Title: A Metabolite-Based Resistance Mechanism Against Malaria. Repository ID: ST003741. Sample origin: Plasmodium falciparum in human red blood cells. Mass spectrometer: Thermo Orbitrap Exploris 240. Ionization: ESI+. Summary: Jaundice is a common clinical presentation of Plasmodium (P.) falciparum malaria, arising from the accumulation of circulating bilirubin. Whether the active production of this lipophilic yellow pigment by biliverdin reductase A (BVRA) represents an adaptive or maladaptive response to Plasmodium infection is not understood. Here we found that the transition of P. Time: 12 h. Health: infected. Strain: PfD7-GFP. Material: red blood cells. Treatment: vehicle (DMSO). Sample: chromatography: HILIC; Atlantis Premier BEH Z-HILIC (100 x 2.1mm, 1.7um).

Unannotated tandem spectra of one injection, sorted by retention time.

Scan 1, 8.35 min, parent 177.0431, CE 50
peak 94.8001 I=999; peak 108.1177 I=943; peak 125.6817 I=939; peak 153.6079 I=884; peak 149.7423 I=847

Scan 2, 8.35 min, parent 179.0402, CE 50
peak 137.6570 I=999; peak 69.5893 I=924; peak 94.6431 I=923; peak 92.0458 I=880; peak 134.9670 I=850; peak 140.5126 I=827; peak 70.1170 I=755

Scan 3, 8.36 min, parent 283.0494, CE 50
peak 219.4521 I=999; peak 67.5131 I=995; peak 61.4909 I=966; peak 210.7047 I=960; peak 59.1059 I=956; peak 132.0993 I=927

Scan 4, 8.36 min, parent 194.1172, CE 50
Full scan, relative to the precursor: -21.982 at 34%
peak 135.0443 I=999; peak 194.1182 I=703; peak 58.0652 I=416; peak 107.0491 I=281; peak 136.1167 I=254

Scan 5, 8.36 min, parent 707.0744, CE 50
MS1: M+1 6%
peak 289.8113 I=999; peak 566.8401 I=983; peak 75.9526 I=853; peak 100.9104 I=806; peak 127.8510 I=790

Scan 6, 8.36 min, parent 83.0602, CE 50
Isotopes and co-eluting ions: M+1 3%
peak 42.0338 I=999; peak 83.0604 I=170

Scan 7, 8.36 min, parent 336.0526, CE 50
peak 110.6454 I=999; peak 60.5151 I=926; peak 115.9389 I=923; peak 114.3541 I=800; peak 119.3077 I=796; peak 56.5549 I=778; peak 50.1925 I=728; peak 53.4431 I=719; peak 52.6700 I=696

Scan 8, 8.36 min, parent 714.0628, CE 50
peak 465.6771 I=999; peak 98.0653 I=890; peak 84.5368 I=872; peak 130.5392 I=852; peak 81.5399 I=793

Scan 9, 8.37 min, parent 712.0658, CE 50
peak 512.0812 I=999; peak 487.5404 I=909; peak 590.8445 I=882; peak 365.3368 I=871; peak 180.1051 I=786

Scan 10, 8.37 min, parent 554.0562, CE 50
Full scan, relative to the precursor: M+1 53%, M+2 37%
peak 221.2355 I=999; peak 67.7586 I=913; peak 69.7888 I=803

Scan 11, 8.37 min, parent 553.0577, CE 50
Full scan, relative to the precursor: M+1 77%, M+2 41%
peak 228.4325 I=999; peak 367.6519 I=976; peak 187.9014 I=769; peak 72.9408 I=739

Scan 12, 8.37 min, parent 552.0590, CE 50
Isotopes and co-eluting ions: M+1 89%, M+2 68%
peak 137.8635 I=999; peak 124.3900 I=990; peak 66.7193 I=956; peak 341.2583 I=926; peak 162.9160 I=892; peak 65.6974 I=808; peak 78.5827 I=786
